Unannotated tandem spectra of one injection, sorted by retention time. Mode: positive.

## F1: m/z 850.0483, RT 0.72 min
mz_array = [299.9268, 348.9649, 369.9706, 431.9672, 432.9358, 441.9985, 518.9946, 562.8466, 583.9884, 587.6931, 615.0096, 655.9773, 699.1919, 807.9908, 808.0651, 809.0098, 810.0098, 812.7141]
intensity_array = [26, 31, 20, 31, 23, 27, 21, 21, 26, 27, 25, 27, 20, 100, 28, 30, 26, 22]

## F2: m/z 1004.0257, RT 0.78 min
mz_array = [403.0436, 456.7272, 491.9110, 560.1771, 582.7377, 605.4808, 633.8692, 686.8315, 713.7399, 715.9484, 722.0913, 722.3535, 741.2303, 788.2579, 847.9269, 943.9979, 944.0878, 967.6683]
intensity_array = [33, 31, 24, 30, 35, 33, 35, 45, 28, 29, 36, 35, 26, 39, 31, 100, 42, 28]

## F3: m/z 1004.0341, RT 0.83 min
mz_array = [322.8582, 466.8858, 524.6874, 679.0195, 720.6752, 736.6967, 759.9177, 775.6299, 815.2984, 829.9983, 872.5739, 914.8773, 916.8651, 943.2751, 943.9936, 944.9506, 944.9879, 947.6878]
intensity_array = [19, 21, 17, 17, 19, 24, 15, 24, 19, 18, 17, 26, 19, 21, 100, 17, 26, 21]

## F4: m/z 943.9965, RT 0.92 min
mz_array = [480.7539, 509.4896, 538.8745, 572.0832, 597.1937, 623.9568, 624.1010, 668.7327, 717.7609, 720.3975, 729.7767, 753.6703, 800.6399, 808.9911, 821.9557, 903.9056, 929.2618, 940.9783]
intensity_array = [57, 63, 56, 46, 31, 91, 43, 57, 57, 57, 52, 72, 39, 46, 31, 35, 48, 100]

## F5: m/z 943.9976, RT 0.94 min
mz_array = [171.0580, 293.2466, 309.3202, 335.1142, 433.4914, 480.4879, 566.9913, 588.6978, 590.8052, 633.4491, 663.6469, 725.9482, 736.1138, 770.6605, 792.1530, 795.6524, 856.5623, 943.9902]
intensity_array = [14, 19, 21, 14, 16, 20, 22, 18, 13, 22, 13, 15, 13, 15, 13, 14, 13, 100]

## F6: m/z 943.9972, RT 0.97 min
mz_array = [170.9721, 433.9762, 489.9358, 500.4905, 507.5013, 518.8272, 529.0734, 545.8041, 656.3908, 657.8755, 693.9446, 702.2219, 789.9639, 793.6379, 830.7957, 867.9061, 901.9797, 943.9870]
intensity_array = [24, 21, 18, 23, 30, 18, 24, 33, 27, 28, 25, 28, 24, 20, 24, 25, 33, 100]

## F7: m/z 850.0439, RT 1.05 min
mz_array = [299.9269, 308.9560, 355.0743, 371.8336, 421.8590, 451.9334, 505.7896, 515.1476, 544.9346, 569.1303, 584.7825, 610.8163, 628.0000, 655.9778, 675.9935, 722.6212, 807.9937, 808.9821]
intensity_array = [27, 25, 35, 32, 43, 24, 29, 23, 38, 24, 23, 32, 27, 47, 27, 22, 100, 22]

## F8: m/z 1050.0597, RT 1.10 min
mz_array = [128.0819, 129.0538, 129.8586, 132.1137, 548.9378, 733.9440, 734.7531, 824.3653, 922.0190, 1008.0098]
intensity_array = [20, 100, 4, 24, 17, 15, 20, 20, 13, 20]

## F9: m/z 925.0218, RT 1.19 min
mz_array = [229.9103, 256.9683, 321.9295, 341.9343, 395.2697, 451.9461, 454.9447, 473.9516, 496.2380, 565.9604, 657.9562, 677.9687, 789.9902, 790.9725, 790.9976, 922.0073, 922.1359, 923.0109]
intensity_array = [4, 4, 6, 4, 3, 3, 3, 4, 3, 5, 4, 18, 15, 3, 5, 100, 6, 45]

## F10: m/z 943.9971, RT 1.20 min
mz_array = [221.1508, 223.9210, 456.7614, 503.7639, 546.7946, 580.7224, 636.1565, 681.5579, 712.8470, 741.6045, 756.3552, 789.9746, 805.0778, 854.0934, 859.9435, 898.3484, 940.6176, 943.9835]
intensity_array = [22, 15, 21, 17, 14, 18, 24, 23, 20, 36, 17, 17, 18, 16, 17, 18, 14, 100]

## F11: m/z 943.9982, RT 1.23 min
mz_array = [133.9803, 150.9616, 305.0363, 392.9071, 455.2400, 461.2134, 499.5024, 506.7930, 564.7847, 593.4446, 677.9983, 742.4181, 779.0372, 792.8082, 860.4635, 883.2186, 923.4945, 943.9985]
intensity_array = [26, 28, 16, 25, 26, 33, 19, 25, 29, 19, 20, 18, 22, 24, 16, 26, 18, 100]

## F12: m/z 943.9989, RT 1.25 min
mz_array = [198.9551, 414.0505, 442.4925, 451.5061, 498.4884, 507.9898, 627.0228, 643.7241, 677.9720, 725.8296, 765.6894, 812.9355, 815.9802, 855.3503, 902.9956, 912.5967, 922.9917, 943.9878]
intensity_array = [30, 18, 30, 30, 27, 19, 15, 34, 15, 25, 17, 14, 18, 15, 17, 19, 20, 100]

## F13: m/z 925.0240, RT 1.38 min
mz_array = [185.9490, 250.9063, 321.9300, 324.9105, 339.9485, 341.9337, 411.9282, 453.9488, 545.9631, 563.9686, 565.9639, 566.9688, 677.9717, 678.9763, 789.9918, 791.0047, 922.0104, 923.0170]
intensity_array = [4, 4, 7, 4, 4, 6, 4, 5, 5, 7, 5, 4, 12, 5, 13, 6, 100, 40]

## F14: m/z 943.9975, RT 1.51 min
mz_array = [183.0913, 225.1051, 386.4634, 395.4717, 404.4917, 451.9970, 453.9414, 480.8018, 489.8519, 597.7141, 731.7134, 736.7993, 789.9861, 835.6848, 847.9274, 920.7202, 941.4849, 943.9896]
intensity_array = [22, 26, 30, 36, 29, 21, 20, 19, 19, 14, 24, 13, 23, 23, 11, 11, 24, 100]

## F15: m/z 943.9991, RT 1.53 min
mz_array = [132.9845, 350.0441, 429.8767, 451.8996, 558.5673, 580.7608, 657.9773, 678.9727, 688.6169, 719.8096, 773.1483, 775.6296, 825.6057, 849.9569, 901.9911, 902.9777, 913.0718, 943.9911]
intensity_array = [23, 18, 19, 17, 22, 17, 17, 20, 17, 31, 20, 17, 17, 22, 22, 18, 17, 100]

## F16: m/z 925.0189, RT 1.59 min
mz_array = [103.0421, 236.9542, 252.9165, 321.9254, 341.9424, 371.1394, 433.9450, 451.9559, 453.9448, 454.9354, 545.9515, 565.9824, 657.9460, 677.9772, 789.9827, 791.0045, 922.0097, 923.0080]
intensity_array = [3, 4, 3, 5, 4, 3, 3, 4, 3, 4, 4, 4, 3, 6, 11, 4, 100, 23]

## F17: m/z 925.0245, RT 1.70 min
mz_array = [175.9808, 185.9538, 232.9218, 247.9309, 321.9271, 341.9305, 433.9325, 453.9427, 545.9584, 565.9580, 677.9836, 678.9654, 789.9884, 790.0494, 922.0120, 922.6583, 923.0112, 923.1661]
intensity_array = [4, 4, 3, 6, 9, 5, 4, 8, 5, 11, 11, 6, 16, 4, 100, 3, 44, 3]

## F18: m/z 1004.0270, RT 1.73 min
mz_array = [470.8771, 492.7773, 610.8564, 618.7230, 640.5222, 678.6934, 802.7932, 830.0047, 841.7726, 874.6571, 879.3608, 902.0340, 910.6627, 943.9542, 944.0024, 944.9678, 945.3433, 946.9412]
intensity_array = [25, 37, 42, 44, 44, 42, 23, 16, 24, 32, 40, 29, 37, 28, 100, 33, 12, 18]

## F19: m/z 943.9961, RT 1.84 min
mz_array = [107.9668, 133.9757, 372.8825, 405.9784, 597.7242, 605.7215, 639.7264, 643.1088, 677.9933, 701.6157, 701.7792, 738.6378, 738.7460, 745.1977, 814.4807, 915.6967, 922.0015, 943.9943]
intensity_array = [26, 20, 19, 35, 19, 16, 21, 16, 28, 18, 33, 31, 27, 22, 17, 19, 19, 100]

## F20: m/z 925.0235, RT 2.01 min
mz_array = [166.0296, 247.9298, 259.9317, 321.9242, 388.3044, 453.9535, 540.2009, 565.9573, 566.9464, 657.9540, 675.9839, 677.9685, 678.9795, 789.9836, 791.0047, 791.0546, 922.0081, 923.0100]
intensity_array = [5, 5, 6, 15, 5, 10, 4, 10, 5, 6, 5, 15, 4, 13, 6, 5, 100, 73]

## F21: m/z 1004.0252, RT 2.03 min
mz_array = [147.9952, 178.9273, 199.0590, 436.3176, 451.9248, 464.7849, 648.0793, 691.0947, 713.0382, 730.5505, 731.6430, 745.4794, 850.2062, 885.9647, 923.5483, 943.9768, 945.0134, 1001.9961]
intensity_array = [28, 16, 33, 30, 16, 22, 24, 22, 23, 13, 12, 15, 25, 18, 21, 100, 21, 22]

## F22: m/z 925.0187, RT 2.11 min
mz_array = [247.9372, 268.0027, 319.9314, 321.9276, 411.9427, 433.9354, 452.9836, 453.9597, 543.9688, 545.9342, 565.9564, 677.9715, 789.9882, 790.9845, 807.9946, 922.0099, 922.8596, 923.0110]
intensity_array = [3, 4, 3, 4, 4, 3, 3, 3, 3, 3, 5, 10, 14, 5, 3, 100, 3, 42]

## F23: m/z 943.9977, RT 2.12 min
mz_array = [132.9891, 178.0153, 189.0506, 306.2368, 424.4714, 480.4789, 487.5155, 498.4753, 498.9909, 508.0079, 509.4894, 717.5580, 769.1633, 901.9495, 921.9767, 933.3798, 942.2361, 943.9892]
intensity_array = [17, 16, 22, 19, 20, 16, 12, 23, 16, 18, 12, 17, 13, 14, 11, 15, 14, 100]

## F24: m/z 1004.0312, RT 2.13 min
mz_array = [364.9003, 415.0800, 456.9104, 539.7756, 586.7673, 662.9852, 672.3092, 678.9520, 688.1105, 749.6647, 778.6649, 887.1267, 919.9412, 922.0130, 943.9340, 943.9945, 945.0155, 946.0009]
intensity_array = [5, 30, 10, 20, 24, 34, 12, 13, 9, 23, 22, 33, 23, 20, 27, 100, 19, 24]

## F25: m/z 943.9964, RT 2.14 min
mz_array = [395.4739, 407.3110, 430.8557, 458.7591, 540.7661, 542.9669, 562.7717, 605.7509, 621.9451, 731.9616, 780.4048, 784.5305, 789.9978, 792.7918, 851.1651, 862.9529, 922.0197, 943.9888]
intensity_array = [24, 16, 10, 11, 21, 12, 10, 22, 19, 14, 12, 12, 14, 15, 12, 13, 17, 100]

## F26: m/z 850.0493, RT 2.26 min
mz_array = [175.9869, 329.9889, 453.8437, 583.9982, 584.9653, 600.1153, 629.7020, 656.6148, 676.9877, 692.6392, 695.9905, 765.8381, 804.7333, 807.9971, 808.0596, 808.0761, 808.9056, 809.0019]
intensity_array = [33, 42, 29, 46, 27, 20, 25, 29, 33, 24, 28, 25, 28, 100, 22, 38, 35, 29]

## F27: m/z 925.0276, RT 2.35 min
mz_array = [341.9363, 411.9364, 433.9414, 453.9446, 453.9508, 454.7223, 543.9749, 565.9557, 566.9698, 658.9818, 677.9738, 678.9725, 698.0301, 730.8528, 789.9886, 792.0192, 922.0074, 923.0135]
intensity_array = [3, 4, 4, 5, 3, 3, 3, 10, 5, 4, 18, 4, 3, 3, 17, 3, 100, 38]

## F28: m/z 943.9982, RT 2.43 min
mz_array = [95.0062, 226.9453, 362.8577, 400.3910, 547.2882, 595.7838, 662.7033, 678.0136, 692.5817, 711.6361, 768.7769, 769.9418, 777.6710, 786.4543, 790.0027, 904.6054, 929.1887, 943.9904]
intensity_array = [20, 14, 20, 22, 17, 19, 23, 16, 16, 16, 16, 19, 22, 18, 15, 19, 15, 100]

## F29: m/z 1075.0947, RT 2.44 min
mz_array = [73.0308, 152.0641, 154.0463, 154.0900, 156.1010, 157.0896, 158.0267, 250.1386, 361.2746, 486.7994, 565.6174, 621.3193, 832.6896, 848.9824, 850.8160, 902.5892, 944.0026, 1051.9552]
intensity_array = [36, 48, 45, 100, 33, 41, 35, 36, 39, 30, 28, 30, 30, 34, 30, 45, 32, 30]

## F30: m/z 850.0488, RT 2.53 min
mz_array = [107.9668, 276.9652, 301.2106, 411.9231, 418.8476, 431.9344, 453.0132, 457.9023, 501.1407, 563.9619, 610.7674, 655.9522, 675.9836, 677.0035, 677.9671, 808.0032, 808.9672, 850.0442]
intensity_array = [24, 17, 22, 19, 23, 19, 29, 16, 14, 14, 14, 25, 17, 20, 15, 100, 14, 17]

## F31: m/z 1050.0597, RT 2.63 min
mz_array = [126.0269, 129.0117, 129.0500, 130.0560, 153.0007, 498.3466, 519.8751, 587.7563, 662.6883, 682.0833, 716.1675, 762.1088, 852.6753, 855.6246, 923.0351, 1000.6870, 1011.2674, 1047.9700]
intensity_array = [46, 34, 100, 35, 38, 17, 33, 30, 35, 23, 20, 15, 12, 39, 26, 31, 24, 32]

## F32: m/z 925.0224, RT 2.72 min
mz_array = [229.9250, 250.9063, 299.9168, 319.9337, 321.9250, 341.9355, 379.8056, 413.9456, 453.9563, 565.9618, 657.9674, 677.9711, 701.2205, 789.9830, 791.0005, 815.5092, 922.0112, 923.0108]
intensity_array = [7, 4, 4, 5, 5, 5, 4, 5, 5, 14, 4, 16, 4, 11, 7, 4, 100, 33]

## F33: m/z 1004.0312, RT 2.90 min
mz_array = [157.0775, 160.0147, 213.0861, 268.9714, 356.8433, 446.7106, 570.2329, 582.8496, 714.6503, 736.3082, 822.8121, 830.9623, 856.6846, 943.9805, 945.0125, 945.9620, 946.0652, 964.2114]
intensity_array = [14, 18, 18, 21, 20, 17, 15, 18, 13, 16, 15, 16, 19, 100, 15, 13, 13, 15]

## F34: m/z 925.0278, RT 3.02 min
mz_array = [123.9907, 167.9433, 200.9028, 248.9177, 321.9256, 433.9466, 453.9471, 454.9297, 543.9504, 565.9583, 657.9608, 675.9614, 677.9747, 769.9798, 789.9889, 807.9944, 922.0106, 923.0106]
intensity_array = [3, 3, 3, 3, 8, 3, 3, 6, 4, 8, 3, 4, 12, 4, 8, 3, 100, 37]

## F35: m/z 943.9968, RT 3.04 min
mz_array = [107.9689, 158.9665, 236.1583, 263.1245, 324.8820, 338.8006, 359.8348, 442.7566, 494.0150, 498.5199, 508.4972, 515.2609, 609.0864, 703.6732, 718.0009, 827.6548, 860.1367, 943.9975]
intensity_array = [19, 27, 24, 22, 24, 16, 18, 18, 25, 22, 22, 32, 15, 19, 30, 15, 24, 100]

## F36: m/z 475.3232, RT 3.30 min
mz_array = [158.2019, 200.0572, 227.1223, 256.2127, 278.8864, 303.0407, 319.6866, 351.1771, 351.8674, 380.8028, 457.3061, 457.8936, 473.3114, 475.3164]
intensity_array = [35, 27, 18, 34, 16, 15, 22, 29, 32, 27, 27, 15, 12, 100]

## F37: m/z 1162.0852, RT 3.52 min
mz_array = [129.0231, 181.0436, 240.1514, 241.0682, 242.0708, 243.0658, 261.9056, 430.0876, 605.7558, 673.9156, 678.9733, 680.7585, 719.6981, 727.9607, 823.9659, 833.6669, 944.0052, 1020.9049]
intensity_array = [12, 13, 14, 100, 11, 12, 13, 11, 13, 22, 11, 16, 11, 12, 11, 13, 12, 13]

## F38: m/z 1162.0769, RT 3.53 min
mz_array = [150.0291, 174.9852, 181.0401, 182.0521, 238.0987, 241.0665, 243.0727, 677.9886, 688.6598, 788.6227, 802.8894, 816.8118, 892.6498, 906.6732, 943.9678, 944.0312, 965.9063, 997.3159]
intensity_array = [11, 11, 17, 13, 10, 100, 14, 11, 12, 10, 15, 12, 10, 13, 20, 13, 10, 10]

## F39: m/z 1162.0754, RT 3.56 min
mz_array = [55.0466, 132.9914, 159.0644, 181.0501, 221.0741, 239.0936, 239.2701, 241.0674, 242.0676, 243.1124, 315.1585, 443.3601, 508.3359, 657.9832, 729.7394, 796.2423, 827.6896, 943.9878]
intensity_array = [13, 10, 14, 13, 12, 13, 10, 100, 22, 12, 10, 14, 13, 12, 11, 13, 11, 23]

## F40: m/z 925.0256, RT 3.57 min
mz_array = [175.9912, 229.9207, 272.1438, 321.9229, 340.9164, 341.9293, 433.9450, 453.9516, 454.9435, 565.9637, 657.9667, 675.9802, 677.9786, 678.9730, 789.9960, 790.9935, 922.0093, 923.0143]
intensity_array = [4, 4, 3, 3, 3, 4, 3, 9, 3, 6, 5, 4, 10, 4, 19, 5, 100, 32]

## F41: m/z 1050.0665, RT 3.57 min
mz_array = [114.1031, 129.0493, 129.9857, 439.9052, 593.7941, 596.9071, 618.6635, 681.2002, 715.1667, 724.7798, 724.9352, 727.9716, 766.6049, 776.6564, 792.5174, 842.6679, 944.0219, 954.7603]
intensity_array = [20, 100, 31, 37, 20, 29, 36, 27, 23, 18, 26, 21, 21, 32, 21, 18, 29, 23]

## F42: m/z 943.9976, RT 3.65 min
mz_array = [102.0524, 107.9606, 158.9715, 403.8955, 426.4749, 431.9261, 462.8134, 572.1116, 638.3977, 673.8946, 693.0324, 696.3584, 803.5879, 816.6629, 864.6137, 887.9688, 921.9890, 922.0494]
intensity_array = [63, 69, 57, 48, 100, 55, 54, 45, 64, 54, 55, 79, 61, 73, 39, 45, 39, 48]

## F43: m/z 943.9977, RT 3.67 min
mz_array = [268.9583, 316.8815, 370.0705, 374.9762, 451.4853, 549.7731, 551.8519, 577.7050, 635.7153, 644.8513, 656.9826, 736.6754, 758.6895, 784.1234, 801.1301, 897.2458, 935.6133, 943.9970]
intensity_array = [45, 37, 25, 30, 31, 29, 26, 22, 36, 22, 37, 22, 32, 25, 25, 26, 29, 100]

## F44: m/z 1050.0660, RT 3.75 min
mz_array = [126.0202, 129.0480, 377.1840, 433.9846, 522.7654, 604.9721, 632.7579, 667.8991, 680.7012, 721.7177, 722.7501, 797.6241, 845.4662, 881.3328, 887.1331, 918.6140, 922.0195, 943.9725]
intensity_array = [28, 100, 37, 22, 24, 29, 28, 39, 22, 22, 27, 27, 29, 35, 24, 31, 29, 28]

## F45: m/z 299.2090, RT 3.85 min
mz_array = [61.0514, 158.0543, 172.1165, 184.1080, 185.1158, 186.1175, 196.1106, 197.1263, 198.1216, 199.1330, 210.1290, 212.1421, 224.1118, 240.1637, 254.1877, 255.1499, 282.1865, 299.2090]
intensity_array = [15, 18, 15, 37, 52, 18, 30, 19, 22, 23, 16, 35, 15, 15, 48, 16, 18, 100]

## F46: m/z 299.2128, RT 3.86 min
mz_array = [142.0774, 151.9660, 183.0985, 184.1121, 185.1184, 186.1230, 196.1048, 197.1151, 198.1248, 199.1332, 202.1659, 210.1300, 212.1388, 226.1606, 254.1908, 255.1948, 282.1851, 299.2100]
intensity_array = [22, 18, 20, 71, 55, 44, 43, 31, 63, 19, 18, 21, 64, 22, 38, 32, 19, 100]

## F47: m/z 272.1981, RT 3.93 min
mz_array = [61.9818, 106.9332, 121.0847, 152.0078, 157.0825, 163.1342, 170.0986, 176.1376, 184.1120, 185.1176, 186.1263, 190.0729, 192.8901, 197.9964, 200.1475, 201.0327, 224.1507, 272.1989]
intensity_array = [33, 27, 30, 39, 35, 33, 39, 46, 100, 99, 41, 33, 28, 33, 32, 30, 39, 32]

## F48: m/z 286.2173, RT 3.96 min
mz_array = [107.0402, 110.0532, 122.0392, 125.9465, 132.9823, 154.0612, 168.0789, 184.1090, 185.1177, 186.1273, 187.0965, 196.1098, 202.1063, 214.1449, 227.0533, 240.1627, 241.1702, 244.9404]
intensity_array = [23, 23, 28, 29, 25, 23, 31, 71, 100, 22, 27, 23, 27, 24, 22, 34, 22, 27]

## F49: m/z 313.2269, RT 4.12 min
mz_array = [97.0013, 112.1343, 126.0069, 134.9590, 157.0900, 183.1057, 184.9464, 185.1161, 196.8665, 197.0788, 197.1168, 198.1256, 213.1094, 238.1630, 242.9076, 254.1837, 268.2045, 313.2287]
intensity_array = [37, 32, 30, 28, 30, 27, 33, 100, 28, 32, 28, 41, 30, 30, 32, 35, 79, 95]

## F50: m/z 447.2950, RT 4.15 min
mz_array = [197.1151, 226.1007, 239.8153, 241.9436, 250.9547, 266.9936, 271.0252, 272.9652, 280.8844, 281.8526, 284.0523, 284.2603, 288.1055, 323.2231, 338.8409, 354.0813, 368.9991, 401.2280]
intensity_array = [86, 82, 57, 98, 78, 63, 61, 100, 92, 78, 78, 80, 67, 57, 100, 90, 82, 76]

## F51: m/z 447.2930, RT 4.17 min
mz_array = [158.9790, 168.9792, 171.0996, 174.0175, 212.0588, 222.1525, 241.0343, 248.8936, 284.8948, 295.1890, 315.9432, 324.8856, 327.7584, 358.8349, 371.2276, 434.8017, 445.3107, 447.2913]
intensity_array = [9, 10, 12, 6, 12, 8, 11, 6, 9, 7, 8, 12, 7, 12, 11, 6, 7, 100]

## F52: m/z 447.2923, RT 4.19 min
mz_array = [116.1060, 148.9581, 184.9382, 216.1331, 222.9066, 226.9274, 235.1256, 295.1965, 297.1792, 303.2141, 307.8656, 332.8661, 343.1305, 344.1187, 359.2422, 361.1385, 425.3864, 447.2903]
intensity_array = [11, 12, 14, 11, 14, 11, 14, 14, 15, 14, 14, 12, 10, 15, 12, 12, 11, 100]

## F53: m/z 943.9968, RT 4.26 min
mz_array = [107.9709, 218.0333, 366.1446, 401.4311, 420.8499, 535.0139, 574.8331, 599.7156, 607.1425, 621.1159, 652.6885, 678.2002, 700.6666, 733.9601, 769.6160, 851.6987, 861.5320, 943.9845]
intensity_array = [27, 28, 33, 24, 26, 27, 38, 27, 26, 24, 29, 31, 37, 27, 29, 25, 31, 100]

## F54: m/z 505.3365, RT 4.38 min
mz_array = [132.9890, 223.1204, 261.1101, 299.1412, 300.8580, 328.8976, 355.8320, 357.2151, 359.9551, 366.4529, 372.8088, 382.3577, 388.8574, 416.3376, 426.4456, 440.3511, 493.3996, 505.3340]
intensity_array = [17, 13, 13, 16, 14, 12, 10, 12, 13, 10, 11, 16, 20, 20, 10, 11, 11, 100]

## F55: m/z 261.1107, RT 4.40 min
mz_array = [101.9438, 105.0682, 114.9143, 127.0028, 130.8788, 149.0211, 149.1134, 161.0812, 174.0908, 187.0607, 188.9191, 212.9131, 217.9038, 218.9333, 230.9384, 234.9544, 248.1434, 259.0942]
intensity_array = [28, 48, 29, 30, 47, 50, 44, 28, 42, 44, 34, 40, 35, 24, 46, 100, 54, 30]

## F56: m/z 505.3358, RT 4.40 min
mz_array = [129.9900, 183.1262, 249.0161, 250.9417, 261.0991, 286.8665, 299.2927, 318.3318, 321.3575, 332.2123, 333.8359, 336.8173, 372.1903, 389.0419, 392.8159, 445.8311, 466.6918, 505.3306]
intensity_array = [4, 4, 6, 4, 5, 4, 4, 6, 4, 4, 5, 4, 4, 4, 5, 4, 4, 100]

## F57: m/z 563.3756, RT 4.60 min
mz_array = [173.0735, 201.9959, 212.2007, 217.0997, 218.9217, 235.1285, 250.1795, 263.0500, 302.9956, 313.2002, 339.1301, 363.7909, 435.0256, 472.9390, 477.9385, 547.2695, 561.3603, 563.3726]
intensity_array = [16, 22, 15, 16, 18, 15, 19, 16, 16, 18, 15, 18, 20, 14, 18, 17, 16, 100]

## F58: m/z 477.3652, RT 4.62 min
mz_array = [99.0428, 127.9738, 149.8656, 157.8217, 174.0595, 186.0849, 225.1439, 235.8861, 247.9776, 250.1768, 251.1777, 252.1732, 279.1591, 284.1428, 322.8868, 330.0324, 385.8689, 433.1017]
intensity_array = [15, 10, 13, 10, 11, 10, 10, 8, 17, 100, 10, 9, 14, 7, 14, 21, 9, 16]

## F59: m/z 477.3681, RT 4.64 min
mz_array = [126.0649, 235.1073, 250.0160, 250.1761, 251.1786, 251.2102, 252.1796, 254.9179, 271.8877, 304.8870, 308.8338, 311.9336, 336.9238, 355.1534, 407.8413, 416.8989, 438.8620, 475.3428]
intensity_array = [21, 15, 19, 100, 40, 15, 13, 13, 13, 14, 14, 13, 13, 13, 15, 13, 16, 21]

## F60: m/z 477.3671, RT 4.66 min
mz_array = [86.0274, 94.9326, 172.7884, 191.0511, 197.8844, 198.0888, 211.2453, 250.1771, 250.2081, 251.1810, 251.2955, 267.1043, 317.0801, 332.8700, 383.1333, 398.9430, 427.1373, 469.4184]
intensity_array = [9, 8, 6, 7, 7, 9, 10, 100, 12, 24, 5, 11, 8, 7, 6, 11, 6, 7]

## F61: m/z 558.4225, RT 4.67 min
mz_array = [117.0924, 157.1174, 175.1353, 186.1203, 200.7703, 250.1735, 295.1858, 305.1409, 309.1803, 371.2471, 386.4559, 394.8706, 405.7179, 480.9681, 498.4757, 520.8264, 522.9932, 553.7099]
intensity_array = [77, 51, 66, 61, 87, 50, 53, 53, 71, 50, 100, 60, 64, 79, 73, 51, 51, 57]

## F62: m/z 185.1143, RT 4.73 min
mz_array = [45.0407, 101.0375, 101.9509, 107.0854, 126.9670, 138.9628, 155.0607, 176.9678]
intensity_array = [37, 90, 84, 82, 45, 57, 100, 69]

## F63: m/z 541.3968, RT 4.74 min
mz_array = [96.0079, 123.1123, 188.9931, 238.9559, 250.1763, 261.1135, 270.1148, 314.2013, 330.9621, 342.7795, 386.4693, 402.0533, 423.8727, 424.4958, 456.5359, 498.4795, 505.0422, 509.8981]
intensity_array = [53, 49, 57, 100, 53, 51, 45, 65, 45, 48, 72, 52, 65, 61, 64, 54, 58, 55]

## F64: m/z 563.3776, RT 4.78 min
mz_array = [129.0479, 135.0052, 142.9922, 228.9288, 264.9000, 270.8680, 272.9455, 282.1970, 328.1442, 338.1415, 348.8017, 368.8234, 381.8447, 401.1921, 435.1381, 444.1566, 451.5065, 561.3657]
intensity_array = [30, 31, 30, 32, 22, 29, 30, 36, 20, 31, 18, 31, 65, 38, 22, 22, 49, 100]

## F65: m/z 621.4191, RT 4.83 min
mz_array = [130.9952, 209.9857, 222.9037, 222.9631, 232.9272, 246.9162, 289.1740, 300.8515, 341.3111, 371.2162, 427.1453, 436.8003, 477.9693, 500.1744, 504.1484, 554.7264, 577.0306, 621.4106]
intensity_array = [28, 21, 26, 23, 21, 22, 22, 23, 24, 19, 20, 22, 24, 22, 24, 21, 25, 100]

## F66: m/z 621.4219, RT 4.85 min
mz_array = [213.1093, 222.9096, 263.0727, 263.9418, 283.0634, 298.0031, 343.2515, 359.2421, 364.8509, 397.8183, 426.3721, 505.3556, 546.3666, 567.7211, 608.4821, 614.2499, 619.5395, 621.4153]
intensity_array = [6, 6, 7, 5, 6, 5, 6, 6, 6, 7, 6, 6, 7, 7, 6, 6, 6, 100]

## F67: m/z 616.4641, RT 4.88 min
mz_array = [108.0453, 131.0703, 133.9848, 204.1089, 221.9359, 357.0085, 362.8576, 368.4485, 371.2390, 388.8499, 398.8948, 417.1018, 430.7561, 469.3230, 483.3232, 485.7767, 571.2500, 593.1340]
intensity_array = [93, 76, 76, 73, 89, 80, 69, 82, 71, 71, 71, 84, 80, 100, 69, 73, 91, 93]

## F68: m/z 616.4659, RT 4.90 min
mz_array = [117.0903, 135.1161, 217.0997, 271.1365, 279.8611, 284.7369, 336.0291, 341.2190, 356.8544, 357.0085, 432.8407, 436.8001, 440.7735, 447.8427, 488.7996, 498.5063, 502.8129, 552.2163]
intensity_array = [92, 92, 80, 90, 75, 83, 98, 80, 90, 75, 88, 85, 88, 100, 83, 100, 95, 83]

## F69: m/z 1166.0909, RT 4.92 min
mz_array = [168.1909, 170.9486, 240.0772, 245.0778, 246.0770, 258.9279, 321.2472, 432.0666, 628.8632, 682.1971, 728.7711, 817.8860, 858.6599, 943.9679, 944.9628, 949.8516, 953.2162, 988.9344]
intensity_array = [24, 23, 21, 100, 49, 18, 26, 23, 27, 31, 21, 25, 21, 31, 40, 21, 28, 19]

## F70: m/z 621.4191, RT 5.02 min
mz_array = [136.9502, 241.0097, 266.0092, 266.9091, 277.1477, 282.9030, 309.9262, 369.9094, 389.8164, 408.7746, 410.8133, 413.1160, 444.8492, 472.8314, 492.1811, 525.0025, 619.3898, 621.4166]
intensity_array = [29, 25, 15, 18, 25, 19, 21, 20, 18, 16, 18, 28, 19, 18, 17, 12, 14, 100]

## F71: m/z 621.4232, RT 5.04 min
mz_array = [143.9960, 229.9237, 230.9480, 276.8926, 283.0637, 297.1519, 309.8701, 313.2040, 342.2312, 382.0822, 401.0288, 403.3640, 415.9324, 442.8406, 452.4545, 539.1428, 619.3991, 621.4149]
intensity_array = [21, 22, 21, 23, 28, 21, 28, 22, 26, 23, 22, 25, 21, 23, 24, 32, 80, 100]

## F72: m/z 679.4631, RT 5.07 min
mz_array = [177.0606, 197.1011, 226.9424, 255.1212, 270.9695, 315.2149, 321.1225, 359.0423, 363.2067, 397.2113, 407.2385, 471.1749, 510.7932, 577.1071, 582.4123, 667.8218, 677.2936, 679.4600]
intensity_array = [8, 9, 8, 7, 8, 7, 9, 8, 7, 7, 8, 8, 7, 7, 9, 9, 7, 100]

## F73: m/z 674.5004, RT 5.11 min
mz_array = [132.9868, 150.9591, 244.2306, 309.2570, 320.8834, 354.8568, 401.3912, 426.8407, 446.8407, 454.3824, 470.0002, 478.7614, 487.3177, 490.0677, 508.0168, 590.1324, 600.1641, 672.2781]
intensity_array = [77, 100, 87, 100, 85, 65, 79, 75, 79, 90, 100, 69, 77, 65, 96, 71, 83, 65]

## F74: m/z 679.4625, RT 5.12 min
mz_array = [102.0946, 133.9871, 155.0693, 195.0914, 200.0910, 344.9388, 357.8739, 441.2373, 483.8352, 555.0542, 556.6168, 614.2942, 618.1431, 621.4531, 638.0405, 640.8892, 661.4587, 679.4574]
intensity_array = [2, 2, 2, 2, 2, 2, 2, 2, 3, 2, 2, 2, 2, 2, 2, 2, 2, 100]

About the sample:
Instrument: maXis
Extract: methanol
Dose: 10 µM
Run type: standard
Data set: NIH Pharmacologically Active Library
